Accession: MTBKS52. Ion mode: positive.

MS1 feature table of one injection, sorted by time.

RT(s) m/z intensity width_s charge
1046 510.494 3.7e1 7 -
1046 273.171 3.3e1 11 -
1046 526.416 1.9e1 5 -
1046 618.592 6.8e1 7 -
1046 568.570 6.6e1 18 -
1046 565.543 5.7e1 6 -
1046 600.538 5.3e1 14 -
1046 401.283 4.2e1 10 -
1046 537.511 3.5e1 5 -
1046 643.588 2.8e1 6 -
1047 603.549 5.0e1 9 -
1047 587.517 4.1e1 7 -
1047 615.548 3.6e1 6 -
1047 547.499 3.6e1 11 -
1047 716.684 3.5e1 9 -
1047 709.708 1.8e1 3 -
1047 685.637 1.6e1 6 -
1047 595.580 5.1e1 6 -
1047 670.624 3.8e1 7 -
1047 549.495 3.7e1 5 -
1047 401.288 3.5e1 5 -
1047 511.496 2.3e1 6 -
1047 440.361 1.8e1 4 -
1047 817.632 1.3e1 6 -
1048 579.552 5.2e1 10 -
1048 549.509 4.5e1 4 -
1048 703.660 2.9e1 4 -
1048 685.200 2.7e1 4 -
1048 699.218 2.4e1 3 -
1048 543.453 2.1e1 10 -
1048 697.628 3.1e1 5 -
1048 661.636 3.0e1 8 -
1048 705.707 2.2e1 4 -
1048 366.315 1.6e1 4 -
1049 550.525 6.6e1 10 -
1049 562.524 6.1e1 8 -
1049 551.530 4.9e1 17 -
1049 625.626 3.7e1 4 -
1049 684.200 3.4e1 5 -
1049 489.355 2.9e1 8 -
1049 528.427 2.5e1 7 -
1049 675.660 2.4e1 4 -
1049 556.458 2.2e1 6 -
1049 522.496 4.3e1 16 -
1049 512.516 3.8e1 13 -
1049 102.129 3.3e1 14 -
1049 112.084 2.3e1 14 -
1049 261.132 1.5e1 4 -
1050 676.656 6.7e1 11 -
1050 904.506 5.8e1 4 -
1050 538.521 5.7e1 10 1
1050 787.442 5.0e1 3 -
1050 617.570 4.8e1 14 -
1050 556.564 2.5e1 4 -
1050 555.566 2.2e1 8 -
1050 820.591 7.0e1 3 -
1050 603.549 5.8e1 5 -
1050 652.666 4.1e1 4 -
1050 631.579 3.8e1 4 -
1050 521.480 3.4e1 8 -
1050 775.531 3.4e1 5 -
1050 643.586 3.3e1 6 -
1050 882.476 3.1e1 3 -
1051 607.585 6.0e1 7 -
1051 690.675 5.7e1 9 -
1051 674.640 5.7e1 9 -
1051 574.518 4.3e1 5 -
1051 561.501 3.6e1 10 -
1051 217.105 3.5e1 4 -
1051 508.471 3.2e1 8 -
1051 525.514 3.1e1 7 -
1051 569.432 1.9e1 5 -
1051 660.622 6.4e1 5 1
1051 577.531 5.4e1 12 -
1051 638.637 5.3e1 4 -
1051 567.547 5.0e1 4 -
1051 524.511 4.0e1 9 -
1051 643.576 3.6e1 13 -
1051 546.487 3.5e1 4 -
1052 635.612 4.5e1 5 -
1052 573.509 3.3e1 6 -
1052 651.663 3.1e1 5 -
1052 619.577 5.5e1 6 -
1052 663.453 5.0e1 4 -
1052 540.539 4.8e1 7 -
1052 714.635 4.5e1 5 -
1052 637.629 3.9e1 6 -
1052 413.267 3.2e1 6 -
1052 557.467 3.0e1 4 -
1052 612.636 2.7e1 4 -
1052 705.659 2.6e1 3 -
1053 610.618 6.1e1 5 -
1053 548.504 4.6e1 4 -
1053 656.600 4.4e1 11 -
1053 600.531 4.1e1 4 -
1053 670.614 3.8e1 4 -
1053 559.492 3.4e1 6 -
1053 555.555 2.4e1 5 -
1053 478.420 1.8e1 4 -
1053 590.565 7.1e1 4 -
1053 664.655 5.9e1 6 -
1053 614.538 5.1e1 3 -
1053 565.532 4.6e1 4 -
1053 589.531 4.2e1 7 -
1053 385.286 3.2e1 5 -
1053 681.662 2.8e1 4 -
1054 182.191 5.6e1 20 -
1054 577.540 4.6e1 3 -
1054 551.518 4.3e1 5 -
1054 659.607 3.6e1 4 -
1054 520.476 3.1e1 11 -
1054 691.678 2.5e1 5 -
1054 273.166 2.4e1 12 -
1054 719.706 1.7e1 4 -
1054 201.234 7.0e1 4 -
1054 588.536 6.0e1 7 -
1054 565.541 4.9e1 12 -
1054 686.632 4.9e1 3 -
1054 567.555 4.8e1 5 -
1054 563.518 4.1e1 3 -
1054 504.426 1.6e1 3 -
1055 128.146 5.0e1 3 -
1055 751.515 4.5e1 7 -
1055 102.127 4.4e1 11 -
1055 523.493 3.1e1 4 -
1055 429.309 2.6e1 6 -
1055 112.089 2.6e1 7 -
1055 167.153 2.4e1 3 -
1055 533.365 2.1e1 4 -
1055 102.130 4.6e1 5 -
1055 401.283 4.1e1 5 -
1055 443.323 4.1e1 4 -
1055 763.535 3.7e1 3 -
1055 473.348 2.6e1 4 -
1055 102.090 1.5e1 7 -
1056 564.538 6.3e1 4 -
1056 708.508 5.2e1 9 -
1056 706.706 4.1e1 6 -
1056 666.676 3.9e1 9 -
1056 443.329 3.6e1 5 -
1056 669.620 2.0e1 5 -
1056 522.483 4.3e1 4 -
1056 730.692 2.6e1 4 -
1056 959.555 2.5e1 4 -
1056 341.263 1.9e1 4 -
1056 407.330 1.7e1 4 -
1056 715.707 1.6e1 4 -
1056 760.770 1.4e1 4 -
1057 660.636 6.2e1 7 -
1057 637.645 4.1e1 6 -
1057 702.680 3.6e1 5 -
1057 638.631 6.4e1 3 -
1057 265.963 5.8e1 7 -
1057 129.990 3.2e1 11 -
1057 217.107 2.9e1 5 -
1057 430.910 2.9e1 3 -
1058 607.584 5.1e1 3 -
1058 574.527 4.4e1 7 -
1058 531.451 2.4e1 5 -
1058 508.489 2.4e1 5 -
1058 514.526 2.3e1 5 -
1058 715.565 1.7e1 4 -
1058 758.751 1.4e1 4 -
1058 226.954 7.0e1 4 -
1058 538.522 5.7e1 6 -
1058 688.657 4.8e1 13 -
1058 158.965 4.7e1 5 -
1058 583.583 2.8e1 5 -
1058 385.294 2.7e1 4 -
1058 761.580 2.5e1 4 -
1058 960.579 1.5e1 4 -
1058 804.594 1.4e1 5 -
1059 394.350 1.7e1 4 -
1059 782.182 4.8e1 4 -
1059 654.587 4.5e1 5 -
1059 543.445 2.6e1 10 -
1059 776.219 2.4e1 3 -
1059 509.475 2.3e1 4 -
1060 588.535 4.8e1 8 -
1060 658.604 4.6e1 3 -
1060 670.614 4.3e1 6 -
1060 628.566 4.3e1 5 -
1060 642.587 4.1e1 2 -
1060 512.506 3.4e1 4 -
1060 510.495 3.1e1 5 -
1060 366.319 2.1e1 5 -
1060 750.518 5.2e1 8 -
1060 553.535 4.8e1 14 -
1060 704.685 4.3e1 5 -
1061 660.624 6.8e1 6 -
1061 646.619 6.8e1 6 -
1061 664.654 6.4e1 4 -
1061 548.511 4.4e1 7 -
1061 586.514 4.0e1 7 -
1061 698.643 3.4e1 10 -
1061 710.663 2.5e1 3 -
1061 528.543 1.8e1 7 -
1061 775.599 1.7e1 4 -
1062 550.519 6.7e1 9 -
1062 630.587 5.6e1 4 -
